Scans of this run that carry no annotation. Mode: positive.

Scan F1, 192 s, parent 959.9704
# mz,Relative
959.974,1.000
699.227,0.377
647.212,0.364
787.085,0.347
663.138,0.337
442.127,0.330
454.070,0.327
942.574,0.310
264.094,0.306
421.899,0.283
385.147,0.280
837.197,0.276
672.708,0.266
712.702,0.266

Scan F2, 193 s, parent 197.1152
# mz,Relative
197.116,1.000
185.088,0.115
141.026,0.067
177.055,0.062
143.947,0.050
177.085,0.050
178.983,0.047
194.029,0.045
153.123,0.043
143.100,0.038
151.055,0.037
175.022,0.029
194.987,0.026
164.061,0.007

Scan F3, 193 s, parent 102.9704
# mz,Relative
84.960,1.000
85.966,0.277
101.062,0.210
102.969,0.096

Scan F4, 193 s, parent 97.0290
# mz,Relative
78.997,1.000

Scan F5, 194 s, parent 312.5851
# mz,Relative
181.049,1.000
301.075,0.542
182.051,0.178
295.051,0.129
219.015,0.122
125.059,0.093
298.037,0.084
291.035,0.072
276.908,0.069
292.115,0.062
258.900,0.061
247.022,0.060
251.848,0.056
294.917,0.052

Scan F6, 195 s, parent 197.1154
# mz,Relative
197.112,1.000
187.086,0.414
178.084,0.208
185.061,0.199
194.989,0.195
174.976,0.193
186.096,0.193
180.952,0.184
137.094,0.181
129.018,0.175
186.119,0.166
173.985,0.164
157.024,0.161
175.112,0.144

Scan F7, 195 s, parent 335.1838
# mz,Relative
335.186,1.000
230.072,0.196
267.055,0.168
183.027,0.148
233.072,0.145
328.093,0.145
313.931,0.142
95.054,0.121
269.919,0.115
222.040,0.106
333.171,0.106
209.133,0.105
151.075,0.101
314.928,0.100

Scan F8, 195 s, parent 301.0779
# mz,Relative
181.049,1.000
301.076,0.205
237.026,0.112
255.016,0.058
202.943,0.057
168.072,0.056
213.096,0.055
287.047,0.054
282.071,0.052
291.039,0.052
241.074,0.049
98.984,0.048
290.906,0.047
182.062,0.046

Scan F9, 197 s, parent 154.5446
# mz,Relative
105.033,1.000
145.016,0.083
106.037,0.081
100.990,0.074
117.939,0.058
134.026,0.057
110.980,0.051
115.968,0.051
152.037,0.048
133.979,0.045
131.974,0.042
137.012,0.035
100.973,0.033
137.093,0.026

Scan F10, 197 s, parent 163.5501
# mz,Relative
105.033,1.000
106.035,0.218
131.051,0.180
142.983,0.173
145.016,0.167
144.004,0.162
155.042,0.158
106.961,0.131
145.973,0.114
101.019,0.109
139.964,0.107
84.947,0.074
131.969,0.074
138.986,0.074

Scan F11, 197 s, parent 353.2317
# mz,Relative
353.230,1.000
181.048,0.228
351.214,0.196
351.177,0.147
313.062,0.095
301.076,0.088
335.218,0.077
330.092,0.061
308.911,0.059
295.155,0.051
281.132,0.050
265.002,0.044
294.036,0.043
229.008,0.042

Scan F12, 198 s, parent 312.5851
# mz,Relative
181.050,1.000
301.076,0.543
295.047,0.278
215.024,0.207
267.055,0.159
182.050,0.127
201.009,0.122
133.102,0.120
219.019,0.110
283.030,0.091
285.067,0.088
197.012,0.080
302.133,0.079
283.064,0.074

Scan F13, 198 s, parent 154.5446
# mz,Relative
105.034,1.000
106.039,0.281
145.017,0.278
109.101,0.229
143.036,0.209
109.060,0.197
124.976,0.186
134.045,0.181
137.094,0.147
142.983,0.136
137.025,0.130
131.973,0.121
101.947,0.112
132.968,0.107

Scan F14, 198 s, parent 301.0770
# mz,Relative
181.052,1.000
267.098,0.591
237.087,0.299
244.026,0.245
215.023,0.198
211.073,0.178
143.103,0.145
242.044,0.143
132.090,0.127
281.133,0.122
187.108,0.119
265.141,0.119
172.994,0.118
175.103,0.116

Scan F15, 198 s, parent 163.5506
# mz,Relative
105.033,1.000
145.019,0.656
140.065,0.538
133.975,0.360
100.998,0.354
97.000,0.329
142.042,0.299
161.010,0.272
143.004,0.260
106.040,0.208
105.075,0.184
98.979,0.175
126.990,0.151

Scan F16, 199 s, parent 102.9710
# mz,Relative
84.963,1.000
97.029,0.652
102.971,0.546
88.021,0.505
79.017,0.232
82.020,0.130

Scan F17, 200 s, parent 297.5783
# mz,Relative
151.041,1.000
286.075,0.497
247.083,0.302
279.138,0.263
199.076,0.214
197.162,0.212
240.002,0.210
265.912,0.199
133.063,0.197
249.053,0.196
223.088,0.194
99.075,0.192
286.046,0.192
214.053,0.188

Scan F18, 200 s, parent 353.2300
# mz,Relative
351.213,1.000
353.227,0.783
351.175,0.185
237.107,0.078
309.140,0.074
271.070,0.070
195.100,0.069
333.095,0.068
259.832,0.067
247.086,0.059
211.069,0.058
351.135,0.058
341.120,0.055
169.029,0.055

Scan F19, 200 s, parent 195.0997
# mz,Relative
195.097,1.000
176.979,0.901
185.078,0.205
176.091,0.122
89.058,0.109
179.073,0.104
132.994,0.098
127.045,0.084
178.977,0.084
172.959,0.082
140.958,0.077
158.962,0.075
193.059,0.073
191.993,0.072

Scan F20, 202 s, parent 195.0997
# mz,Relative
176.982,1.000
195.102,0.536
158.972,0.461
178.174,0.186
177.010,0.174
144.045,0.168
101.091,0.167
175.988,0.161
171.958,0.148
189.049,0.141
142.958,0.126
135.046,0.120
172.988,0.108
177.111,0.102

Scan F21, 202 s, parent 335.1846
# mz,Relative
335.183,1.000
333.166,0.101
326.109,0.054
229.073,0.051
167.068,0.049
175.087,0.044
316.065,0.044
181.049,0.042
251.125,0.042
317.178,0.042
193.049,0.040
273.061,0.038
184.083,0.037
220.023,0.037

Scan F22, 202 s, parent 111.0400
# mz,Relative
87.004,1.000
88.021,0.742
74.971,0.447
79.016,0.382
91.026,0.364
99.020,0.313
93.068,0.291
97.025,0.182

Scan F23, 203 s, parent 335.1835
# mz,Relative
335.182,1.000
333.171,0.182
283.089,0.073
216.032,0.070
258.054,0.070
183.035,0.066
277.138,0.066
287.090,0.066
249.143,0.064
308.096,0.063
317.056,0.062
217.910,0.060
281.055,0.059
333.123,0.058

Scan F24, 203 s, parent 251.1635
# mz,Relative
234.952,1.000
198.931,0.192
216.941,0.107
230.927,0.079
249.144,0.074
214.918,0.071
151.055,0.059
243.060,0.053
180.923,0.052
229.094,0.050
184.077,0.050
232.929,0.049
222.924,0.047
155.037,0.044

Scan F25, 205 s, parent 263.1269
# mz,Relative
263.126,1.000
125.099,0.219
261.129,0.152
245.092,0.142
243.090,0.141
233.116,0.131
172.966,0.130
191.092,0.126
97.064,0.122
199.030,0.116
248.944,0.111
168.068,0.107
255.145,0.107
131.088,0.105

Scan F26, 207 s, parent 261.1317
# mz,Relative
261.130,1.000
237.065,0.210
209.074,0.109
231.078,0.078
240.118,0.061
152.953,0.061
135.120,0.053
217.099,0.053
248.948,0.052
175.104,0.052
242.118,0.049
221.080,0.049
232.109,0.048
246.071,0.047

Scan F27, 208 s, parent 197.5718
# mz,Relative
174.986,1.000
185.082,0.614
184.964,0.567
177.055,0.516
160.967,0.386
178.983,0.336
192.981,0.303
127.108,0.292
147.042,0.281
163.081,0.278
186.065,0.263
139.008,0.249
181.086,0.245
123.084,0.242

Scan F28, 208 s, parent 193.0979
# mz,Relative
176.985,1.000
174.969,0.784
125.045,0.391
164.075,0.352
174.988,0.307
158.972,0.284
175.992,0.284
156.074,0.245
188.987,0.227
139.057,0.188
169.964,0.156
161.059,0.128
162.837,0.047

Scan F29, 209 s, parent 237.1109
# mz,Relative
237.109,1.000
209.066,0.083
164.046,0.032
224.106,0.031
171.078,0.031
203.106,0.029
213.039,0.028
121.069,0.026
172.984,0.025
192.109,0.024
89.059,0.023
205.120,0.022
210.074,0.022
225.032,0.021

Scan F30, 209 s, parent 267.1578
# mz,Relative
267.155,1.000
200.086,0.107
109.102,0.080
248.089,0.077
170.929,0.069
249.060,0.069
196.075,0.065
149.024,0.065
265.134,0.065
93.065,0.064
227.091,0.064
178.069,0.062
209.121,0.060
167.107,0.059

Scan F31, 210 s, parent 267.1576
# mz,Relative
267.154,1.000
250.944,0.113
155.056,0.083
249.937,0.083
155.106,0.074
249.116,0.074
147.987,0.071
239.057,0.069
193.125,0.066
248.133,0.063
186.922,0.061
183.036,0.060
199.082,0.058
189.094,0.057

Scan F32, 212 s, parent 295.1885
# mz,Relative
295.187,1.000
293.171,0.412
181.049,0.249
276.934,0.138
273.068,0.126
195.016,0.120
210.092,0.118
266.954,0.114
190.086,0.113
125.098,0.108
255.042,0.108
267.921,0.108
212.949,0.106
123.041,0.105

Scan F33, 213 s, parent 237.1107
# mz,Relative
237.109,1.000
194.942,0.030
198.937,0.029
196.115,0.028
182.933,0.027
158.056,0.026
224.114,0.026
174.972,0.024
193.062,0.024
218.939,0.024
166.067,0.023
100.997,0.023
209.075,0.022
219.061,0.022

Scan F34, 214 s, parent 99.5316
# mz,Relative
88.024,1.000
97.029,0.563
79.018,0.283
87.003,0.151
82.020,0.096
87.997,0.057

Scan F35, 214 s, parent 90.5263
# mz,Relative
79.016,1.000
88.027,0.752

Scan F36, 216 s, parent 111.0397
# mz,Relative
99.013,1.000
87.003,0.685
88.019,0.663
97.029,0.644
91.021,0.420
100.030,0.334
102.034,0.287
90.955,0.045

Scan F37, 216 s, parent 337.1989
# mz,Relative
337.198,1.000
317.116,0.660
335.185,0.619
158.994,0.097
319.193,0.095
318.122,0.093
107.049,0.085
231.015,0.081
267.034,0.077
219.032,0.076
320.207,0.075
230.003,0.064
334.914,0.064
291.151,0.064

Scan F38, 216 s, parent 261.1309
# mz,Relative
261.132,1.000
233.111,0.082
251.140,0.075
199.067,0.074
102.063,0.073
247.053,0.069
242.923,0.068
233.095,0.067
187.088,0.061
169.009,0.060
243.028,0.056
235.101,0.045
211.028,0.035
232.963,0.034

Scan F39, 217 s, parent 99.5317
# mz,Relative
88.024,1.000
97.028,0.693
79.018,0.341
90.008,0.175
87.006,0.156

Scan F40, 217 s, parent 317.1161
# mz,Relative
107.049,1.000
317.114,0.866
182.996,0.292
98.977,0.246
229.066,0.236
238.067,0.234
149.057,0.202
251.096,0.202
133.050,0.192
185.041,0.186
219.016,0.184
201.008,0.177
282.989,0.177
291.034,0.169

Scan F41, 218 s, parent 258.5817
# mz,Relative
247.074,1.000
256.081,0.480
211.067,0.283
167.070,0.215
192.035,0.186
183.070,0.175
248.064,0.165
126.050,0.163
185.032,0.159
198.054,0.155
228.080,0.155
217.088,0.152
207.078,0.149
169.028,0.146

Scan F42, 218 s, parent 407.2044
# mz,Relative
407.204,1.000
251.124,0.277
405.188,0.172
385.103,0.106
349.055,0.073
275.128,0.069
291.152,0.068
309.139,0.065
371.112,0.064
356.152,0.062
252.197,0.058
268.883,0.058
293.070,0.057
315.348,0.057

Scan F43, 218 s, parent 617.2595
# mz,Relative
617.254,1.000
615.243,0.520
615.182,0.194
167.098,0.135
255.068,0.133
250.117,0.125
584.631,0.125
183.107,0.121
554.856,0.120
180.105,0.119
520.721,0.118
551.090,0.116
318.370,0.115
603.679,0.114

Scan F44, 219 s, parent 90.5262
# mz,Relative
88.023,1.000
79.016,0.255

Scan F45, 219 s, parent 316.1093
# mz,Relative
316.107,1.000
133.065,0.237
108.054,0.183
297.147,0.170
149.060,0.161
107.049,0.144
296.915,0.143
230.943,0.115
286.095,0.115
250.080,0.114
185.055,0.112
184.077,0.107
247.073,0.107
205.090,0.104

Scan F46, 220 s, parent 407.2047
# mz,Relative
407.204,1.000
251.127,0.179
405.224,0.097
293.136,0.094
405.188,0.069
167.069,0.054
387.128,0.052
111.079,0.047
258.012,0.042
252.128,0.041
309.165,0.040
225.110,0.039
301.063,0.039
273.091,0.037

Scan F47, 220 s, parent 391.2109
# mz,Relative
391.209,1.000
333.163,0.123
389.194,0.118
368.883,0.066
389.242,0.059
177.084,0.057
247.922,0.055
388.910,0.052
298.839,0.052
283.109,0.048
148.049,0.048
331.159,0.047
250.092,0.045
353.143,0.045

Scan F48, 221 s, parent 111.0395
# mz,Relative
88.025,1.000
74.952,0.263
79.018,0.216
91.025,0.158
78.991,0.152
79.063,0.122
82.975,0.043

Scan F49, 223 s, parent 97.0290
# mz,Relative
86.503,1.000
87.007,0.984

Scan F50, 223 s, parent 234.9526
# mz,Relative
216.939,1.000
234.953,0.655
194.088,0.458
199.931,0.434
204.093,0.434
198.928,0.430
215.075,0.430
182.058,0.422
217.948,0.390
203.087,0.357
225.115,0.333
205.084,0.329
229.081,0.277
227.962,0.177

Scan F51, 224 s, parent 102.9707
# mz,Relative
84.960,1.000
97.028,0.387
102.970,0.228
100.032,0.211
79.020,0.190
88.023,0.177
85.048,0.037

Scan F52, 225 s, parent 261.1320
# mz,Relative
261.129,1.000
159.075,0.090
253.112,0.088
203.108,0.087
242.113,0.081
241.132,0.076
201.042,0.067
232.104,0.066
240.929,0.066
163.067,0.064
212.066,0.063
196.055,0.054
169.064,0.052
219.096,0.051

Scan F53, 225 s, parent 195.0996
# mz,Relative
176.980,1.000
158.969,0.251
142.031,0.119
112.987,0.104
177.983,0.099
134.941,0.090
140.963,0.090
97.104,0.085
170.961,0.080
130.060,0.079
171.029,0.079
138.070,0.077
183.101,0.067
135.043,0.059

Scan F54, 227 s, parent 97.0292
# mz,Relative
97.009,1.000
97.525,0.334

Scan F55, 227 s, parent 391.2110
# mz,Relative
391.210,1.000
389.192,0.151
373.199,0.100
336.097,0.095
379.108,0.087
314.849,0.081
375.213,0.080
243.049,0.079
388.888,0.078
316.849,0.071
317.182,0.068
182.052,0.056
273.116,0.055
367.090,0.055

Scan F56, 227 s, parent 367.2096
# mz,Relative
367.212,1.000
365.191,0.511
365.231,0.284
165.091,0.151
345.879,0.125
265.153,0.115
359.144,0.109
281.099,0.100
162.054,0.100
212.921,0.094
365.264,0.093
349.198,0.090
281.173,0.087
243.865,0.086

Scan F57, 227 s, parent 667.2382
# mz,Relative
667.239,1.000
440.145,0.150
181.052,0.103
441.147,0.068
396.056,0.067
352.209,0.060
544.433,0.059
427.173,0.057
435.031,0.055
518.629,0.055
304.069,0.053
449.823,0.052
664.216,0.052
329.129,0.051

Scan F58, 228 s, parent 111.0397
# mz,Relative
79.018,1.000
97.028,0.841
87.004,0.478
88.025,0.461
109.037,0.412
91.025,0.305
99.012,0.215
100.034,0.176
97.087,0.137

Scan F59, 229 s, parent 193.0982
# mz,Relative
176.979,1.000
174.975,0.554
193.098,0.456
130.992,0.385
157.116,0.332
187.953,0.316
135.041,0.286
133.083,0.276
138.965,0.252
157.015,0.228
184.098,0.228
175.099,0.212
154.985,0.210
93.072,0.183

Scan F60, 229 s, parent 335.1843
# mz,Relative
335.184,1.000
321.098,0.158
232.101,0.109
333.176,0.095
215.022,0.080
296.080,0.076
213.048,0.075
262.093,0.074
316.137,0.068
253.187,0.066
184.083,0.064
101.065,0.064
245.146,0.064
312.093,0.064

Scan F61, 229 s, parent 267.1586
# mz,Relative
267.156,1.000
248.939,0.284
239.114,0.128
139.101,0.118
121.065,0.114
235.052,0.106
119.085,0.105
157.013,0.105
111.046,0.103
258.141,0.100
109.108,0.099
250.942,0.099
229.099,0.098
164.116,0.096

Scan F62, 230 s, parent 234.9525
# mz,Relative
234.950,1.000
233.083,0.258
164.925,0.200
195.926,0.191
139.008,0.190
203.932,0.178
185.048,0.174
184.093,0.166
200.951,0.161
233.115,0.159
232.060,0.151
223.094,0.149
200.104,0.143
191.112,0.141

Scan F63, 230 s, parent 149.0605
# mz,Relative
95.087,1.000
129.057,0.993
134.014,0.810
105.016,0.730
111.013,0.635
132.007,0.613
143.107,0.569
128.037,0.562
149.062,0.533
81.032,0.409
112.955,0.358
110.975,0.299
98.090,0.234

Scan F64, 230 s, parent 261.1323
# mz,Relative
261.134,1.000
259.012,0.094
118.076,0.092
233.067,0.090
217.078,0.089
177.058,0.088
121.093,0.080
199.082,0.077
151.060,0.070
218.105,0.065
251.091,0.065
229.912,0.062
233.085,0.059
242.147,0.059

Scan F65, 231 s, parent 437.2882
# mz,Relative
437.287,1.000
435.267,0.293
419.274,0.075
435.189,0.041
418.261,0.040
181.046,0.033
101.061,0.033
233.119,0.032
417.259,0.029
340.843,0.028
410.915,0.028
325.075,0.028
187.069,0.027
262.920,0.022

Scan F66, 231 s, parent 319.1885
# mz,Relative
319.192,1.000
317.170,0.279
205.987,0.165
75.047,0.133
163.117,0.125
140.075,0.124
311.192,0.123
242.086,0.121
204.911,0.116
239.935,0.115
155.081,0.109
171.067,0.105
192.035,0.102
270.114,0.101

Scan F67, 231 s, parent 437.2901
# mz,Relative
437.287,1.000
435.270,0.221
419.247,0.044
435.191,0.034
307.192,0.029
368.876,0.028
395.324,0.024
291.051,0.023
421.254,0.022
249.190,0.021
191.071,0.021
235.901,0.020
411.950,0.020
346.101,0.019

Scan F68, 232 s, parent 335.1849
# mz,Relative
335.184,1.000
167.070,0.110
333.181,0.104
306.902,0.077
321.098,0.073
242.111,0.063
333.211,0.053
322.061,0.050
242.085,0.045
299.082,0.043
133.037,0.041
316.069,0.040
287.091,0.039
224.043,0.038

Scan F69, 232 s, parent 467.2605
# mz,Relative
467.265,1.000
465.244,0.673
428.849,0.215
267.158,0.166
446.871,0.152
251.124,0.144
447.870,0.134
295.155,0.127
163.076,0.108
357.063,0.105
297.326,0.104
252.127,0.101
446.134,0.100
167.074,0.097

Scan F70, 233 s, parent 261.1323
# mz,Relative
261.134,1.000
226.110,0.100
208.041,0.091
184.074,0.088
224.906,0.082
243.105,0.079
257.065,0.070
182.081,0.062
227.169,0.062
189.041,0.055
209.956,0.053
198.023,0.050
212.095,0.049
245.071,0.044

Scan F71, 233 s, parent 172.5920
# mz,Relative
142.983,1.000
124.973,0.552
119.040,0.485
152.081,0.385
164.084,0.341
115.969,0.328
163.960,0.221
151.066,0.217
153.981,0.104

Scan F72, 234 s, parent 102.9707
# mz,Relative
84.959,1.000
88.023,0.464
97.028,0.443
102.969,0.289
78.907,0.202
85.050,0.032

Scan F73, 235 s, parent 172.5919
# mz,Relative
116.969,1.000
97.994,0.506
134.063,0.498
142.175,0.498
164.959,0.425
115.967,0.421
161.088,0.368
135.094,0.365
142.990,0.360
163.803,0.304
116.000,0.296
149.935,0.267
171.076,0.231
125.157,0.089

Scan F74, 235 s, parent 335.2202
# mz,Relative
335.219,1.000
277.180,0.282
333.167,0.081
333.192,0.055
317.219,0.048
219.054,0.041
181.087,0.040
212.109,0.039
234.079,0.039
236.863,0.039
325.158,0.038
316.193,0.037
272.077,0.037
251.048,0.037

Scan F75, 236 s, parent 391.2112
# mz,Relative
391.208,1.000
373.223,0.185
389.198,0.172
316.853,0.095
375.223,0.082
285.148,0.081
257.037,0.077
355.208,0.075
236.862,0.069
328.322,0.068
261.125,0.067
334.111,0.064
109.099,0.063
213.107,0.063

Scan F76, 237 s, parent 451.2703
# mz,Relative
451.266,1.000
449.251,0.409
393.223,0.119
449.212,0.089
335.184,0.073
251.163,0.057
419.233,0.051
433.262,0.049
155.100,0.043
309.169,0.043
395.244,0.043
414.864,0.042
223.091,0.040
391.212,0.040

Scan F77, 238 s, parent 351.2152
# mz,Relative
351.216,1.000
349.195,0.333
233.118,0.074
286.037,0.038
251.123,0.037
209.120,0.036
176.973,0.034
107.083,0.033
153.051,0.033
229.020,0.033
264.082,0.033
123.041,0.031
109.023,0.031
109.068,0.031

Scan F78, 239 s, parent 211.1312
# mz,Relative
211.132,1.000
135.120,0.372
175.145,0.269
149.061,0.157
133.104,0.118
131.084,0.117
101.056,0.098
133.976,0.093
162.930,0.090
193.120,0.082
149.129,0.075
206.986,0.067
193.163,0.064
179.070,0.060

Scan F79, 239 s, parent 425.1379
# mz,Relative
395.126,1.000
388.087,0.443
423.241,0.379
416.076,0.300
385.115,0.296
423.196,0.271
295.101,0.264
191.069,0.257
370.091,0.255
411.380,0.252
379.104,0.232
228.061,0.225
324.135,0.225
416.010,0.220

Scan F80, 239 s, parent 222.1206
# mz,Relative
210.947,1.000
200.970,0.938
213.079,0.900
167.144,0.846
204.105,0.823
109.103,0.800
172.076,0.800
144.055,0.785
157.926,0.785
201.044,0.762
203.114,0.762
213.115,0.738
83.002,0.639
109.038,0.631

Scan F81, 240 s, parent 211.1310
# mz,Relative
211.128,1.000
189.096,0.381
123.122,0.250
200.942,0.238
99.044,0.234
133.091,0.195
150.066,0.180
181.044,0.172
152.954,0.155
172.971,0.153
174.926,0.149
187.031,0.145
137.940,0.143
182.091,0.135

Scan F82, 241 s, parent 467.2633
# mz,Relative
467.262,1.000
251.125,0.468
465.248,0.394
465.286,0.255
293.137,0.226
465.205,0.170
309.167,0.114
249.122,0.105
291.150,0.095
252.140,0.084
294.155,0.079
225.110,0.078
292.167,0.069
367.195,0.069

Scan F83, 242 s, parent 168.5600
# mz,Relative
105.035,1.000
151.031,0.453
106.036,0.409
143.996,0.304
87.958,0.224
138.993,0.199
116.986,0.174
157.050,0.072
97.985,0.044

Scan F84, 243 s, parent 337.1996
# mz,Relative
337.198,1.000
335.221,0.151
335.188,0.109
232.098,0.025
320.903,0.025
259.084,0.025
252.057,0.023
214.119,0.021
322.147,0.021
155.004,0.020
310.059,0.020
264.138,0.019
101.064,0.019
178.898,0.019

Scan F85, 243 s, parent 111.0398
# mz,Relative
97.028,1.000
79.018,0.587
88.022,0.481
87.005,0.149
79.083,0.115

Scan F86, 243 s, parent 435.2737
# mz,Relative
435.271,1.000
433.256,0.186
433.219,0.064
417.257,0.055
417.223,0.036
279.051,0.029
347.215,0.028
335.189,0.025
101.068,0.024
272.052,0.024
419.241,0.023
218.966,0.023
164.050,0.022
309.973,0.022

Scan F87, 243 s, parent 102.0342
# mz,Relative
84.961,1.000
99.531,0.303

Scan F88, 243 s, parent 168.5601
# mz,Relative
105.035,1.000
133.015,0.398
124.065,0.251
151.024,0.230
133.099,0.222

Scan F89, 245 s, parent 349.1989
# mz,Relative
349.197,1.000
347.183,0.100
293.167,0.065
196.917,0.055
337.137,0.055
302.671,0.050
261.914,0.049
121.064,0.046
265.879,0.045
296.872,0.044
290.889,0.043
238.867,0.043
313.333,0.042
254.880,0.040

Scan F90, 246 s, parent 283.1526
# mz,Relative
283.153,1.000
242.925,0.269
206.111,0.252
175.044,0.242
219.052,0.242
198.097,0.229
242.895,0.213
123.044,0.211
231.932,0.209
252.084,0.209
281.175,0.207
203.917,0.200
198.076,0.198
254.931,0.196

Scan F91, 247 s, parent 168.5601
# mz,Relative
105.034,1.000
109.039,0.454
157.051,0.390
126.030,0.378
151.029,0.354
167.027,0.263
108.083,0.048

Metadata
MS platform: maXis
Run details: run type: blank; method: C18 reverse phase, ESI positive, maXis
Data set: Shiseido skin samples
Repository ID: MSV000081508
